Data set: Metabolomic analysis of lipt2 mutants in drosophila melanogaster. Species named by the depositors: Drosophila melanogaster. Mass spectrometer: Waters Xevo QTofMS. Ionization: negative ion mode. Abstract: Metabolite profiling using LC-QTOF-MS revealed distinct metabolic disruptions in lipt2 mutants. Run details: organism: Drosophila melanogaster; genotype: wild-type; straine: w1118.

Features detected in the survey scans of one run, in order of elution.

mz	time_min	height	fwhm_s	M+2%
201.031	4.92	5.1e0	6	-
61.022	4.92	2.0e0	6	-
156.106	4.93	7.1e0	13	-
125.040	4.93	5.1e0	5	-
158.935	4.94	1.4e1	9	-
135.894	4.94	8.1e0	8	-
257.819	4.94	4.1e0	6	-
158.992	4.96	3.1e1	12	-
190.857	4.96	3.0e0	8	-
120.927	4.97	8.1e0	7	-
118.932	4.98	2.1e1	38	-
200.859	4.98	6.5e0	8	-
125.040	4.98	5.1e0	5	-
91.007	4.98	2.0e0	5	-
132.946	4.99	3.8e1	16	-
116.973	4.99	2.5e1	15	-
117.020	4.99	1.3e1	6	-
219.047	4.99	1.0e1	3	-
143.978	4.99	5.1e0	9	-
172.834	5.00	1.0e1	6	-
179.848	5.00	8.1e0	6	-
220.989	5.00	3.0e0	3	-
181.068	5.01	2.1e1	15	-
161.935	5.01	1.3e1	2	-
202.093	5.01	1.0e1	17	-
352.931	5.01	5.1e0	7	-
101.020	5.01	4.1e0	6	-
186.948	5.01	2.0e0	3	-
128.956	5.03	2.0e1	6	-
159.939	5.03	1.7e1	5	-
170.839	5.03	1.3e1	4	-
104.955	5.03	7.1e0	4	-
192.956	5.03	7.1e0	9	-
142.927	5.04	7.5e0	6	-
202.984	5.05	2.1e1	15	-
158.939	5.05	1.7e1	11	-
98.945	5.05	5.1e0	6	-
112.985	5.06	1.2e1	10	-
170.836	5.08	1.1e1	4	-
144.975	5.08	8.1e0	8	-
117.930	5.08	7.1e0	6	-
114.055	5.08	4.1e0	3	-
121.033	5.08	3.0e0	6	-
102.054	5.08	2.0e0	5	-
142.018	5.10	1.4e1	9	-
153.868	5.10	1.3e1	6	-
234.974	5.10	1.3e1	8	-
300.962	5.10	4.1e0	6	-
181.075	5.12	1.6e1	8	-
112.988	5.12	1.3e1	7	-
60.016	5.12	9.1e0	3	-
89.026	5.13	1.2e1	17	-
135.893	5.13	7.4e0	6	-
464.121	5.14	2.8e1	5	-
466.131	5.14	1.1e1	5	-
120.935	5.14	8.1e0	6	-
474.152	5.17	1.0e1	4	-
132.949	5.18	3.2e1	3	-
183.044	5.19	3.6e1	6	-
202.985	5.19	2.2e1	5	-
96.927	5.19	3.0e0	7	-
195.816	5.20	1.6e1	9	-
128.004	5.20	4.1e0	7	-
144.925	5.21	7.8e0	6	-
98.940	5.21	5.1e0	14	-
146.870	5.21	3.0e0	6	-
209.009	5.21	2.0e0	8	-
108.900	5.22	1.5e1	8	-
74.939	5.22	8.1e0	10	-
80.978	5.22	2.0e0	3	-
110.900	5.24	2.5e1	49	-
219.045	5.25	1.0e1	4	-
170.833	5.25	9.1e0	4	-
352.949	5.25	5.4e0	5	-
153.871	5.26	1.0e1	10	-
102.958	5.26	1.0e1	12	-
195.811	5.27	1.2e1	7	-
199.808	5.27	9.6e0	10	-
74.941	5.27	9.1e0	4	-
158.989	5.28	3.5e1	6	-
158.940	5.28	1.4e1	11	-
92.930	5.28	9.1e0	9	-
144.970	5.28	8.4e0	16	-
244.081	5.28	2.0e0	6	-
160.936	5.29	2.8e1	8	-
133.055	5.29	2.3e1	4	-
128.961	5.29	1.8e1	17	-
157.994	5.29	1.7e1	13	-
133.052	5.32	2.1e1	6	-
234.979	5.32	1.2e1	4	-
120.928	5.32	7.1e0	5	-
96.970	5.32	7.1e0	7	-
131.947	5.33	1.1e1	6	-
125.036	5.33	4.1e0	7	-
61.017	5.33	2.0e0	8	-
360.981	5.34	2.8e1	5	-
194.947	5.34	4.1e0	6	-
396.958	5.35	1.6e1	6	-
158.000	5.35	1.5e1	5	-
224.979	5.35	4.1e0	6	-
436.913	5.36	4.1e0	6	-
134.945	5.38	1.5e1	41	-
172.831	5.38	8.1e0	6	-
190.016	5.39	1.5e1	4	-
74.939	5.39	6.1e0	7	-
376.001	5.39	5.1e0	6	-
303.063	5.40	2.7e1	4	-
92.927	5.41	7.9e0	7	-
242.972	5.41	4.1e0	4	-
135.894	5.45	1.4e1	8	-
117.021	5.46	1.4e1	11	-
238.996	5.46	1.1e1	10	-
73.030	5.46	7.1e0	6	-
136.893	5.47	3.4e1	24	-
116.971	5.48	1.8e1	12	-
135.894	5.48	1.4e1	8	-
219.045	5.48	1.0e1	6	-
117.927	5.48	7.1e0	4	-
112.043	5.49	2.3e1	10	-
199.810	5.49	1.0e1	4	-
184.847	5.49	5.1e0	6	-
101.936	5.52	1.0e1	12	-
174.834	5.52	8.7e0	7	-
200.098	5.53	1.7e1	6	-
131.945	5.53	1.4e1	15	-
230.873	5.53	6.1e0	8	-
153.871	5.54	1.7e1	7	-
162.936	5.54	1.0e1	6	-
218.010	5.54	9.1e0	6	-
159.934	5.54	8.1e0	5	-
255.818	5.54	3.0e0	5	-
112.986	5.55	1.9e1	8	-
159.939	5.55	1.2e1	6	-
147.064	5.55	1.2e1	13	-
117.932	5.55	1.0e1	3	-
74.943	5.55	9.1e0	13	-
105.023	5.55	4.6e0	4	-
160.936	5.56	4.0e1	17	-
119.036	5.57	2.2e1	19	-
99.046	5.57	6.1e0	6	-
112.897	5.57	6.1e0	10	-
336.978	5.57	4.1e0	13	-
89.025	5.59	1.6e1	28	-
98.948	5.59	7.1e0	8	-
162.840	5.59	4.1e0	7	-
181.074	5.60	2.3e1	17	-
118.929	5.60	2.1e1	5	-
192.959	5.60	6.1e0	4	-
157.997	5.61	1.9e1	26	-
110.901	5.61	1.6e1	7	-
101.935	5.61	9.1e0	3	-
239.001	5.61	5.1e0	4	-
228.159	5.62	1.0e1	7	-
60.020	5.62	7.1e0	5	-
172.835	5.63	9.7e0	6	-
203.943	5.64	3.0e0	7	-
108.904	5.66	2.7e1	20	-
181.068	5.66	2.2e1	6	-
116.973	5.66	1.9e1	9	-
202.097	5.66	1.3e1	14	-
142.924	5.66	9.6e0	6	-
143.979	5.66	6.1e0	18	-
132.946	5.68	3.9e1	21	-
116.929	5.68	3.7e1	26	-
195.808	5.68	1.4e1	6	-
92.930	5.68	1.1e1	16	-
201.024	5.68	7.1e0	7	-
80.978	5.68	3.0e0	9	-
115.000	5.68	2.0e0	7	-
158.992	5.69	3.7e1	36	-
190.022	5.69	2.8e1	12	-
200.860	5.69	5.1e0	6	-
98.941	5.69	3.0e0	10	-
161.933	5.70	7.1e0	7	-
156.104	5.71	4.1e0	8	-
160.940	5.73	2.4e1	6	-
158.939	5.73	1.2e1	8	-
142.023	5.73	1.2e1	7	-
103.042	5.73	3.6e0	4	-
113.045	5.73	3.0e0	12	-
202.991	5.74	1.9e1	9	-
80.978	5.74	3.0e0	9	-
110.900	5.75	1.8e1	6	-
103.006	5.75	6.9e0	4	-
400.936	5.75	3.0e0	5	-
98.941	5.75	3.0e0	10	-
118.972	5.78	9.5e0	13	-
156.104	5.78	4.1e0	8	-
200.973	5.81	1.0e1	4	-
94.928	5.81	5.1e0	17	-
197.812	5.82	3.1e1	6	-
199.805	5.82	2.1e1	12	-
257.027	5.82	1.9e1	4	-
238.939	5.82	1.2e1	8	-
294.977	5.82	4.1e0	6	-
252.953	5.83	2.3e1	10	-
153.869	5.83	1.8e1	4	-
137.898	5.83	6.1e0	4	-
190.952	5.84	2.4e1	8	-
214.997	5.84	2.2e1	7	-
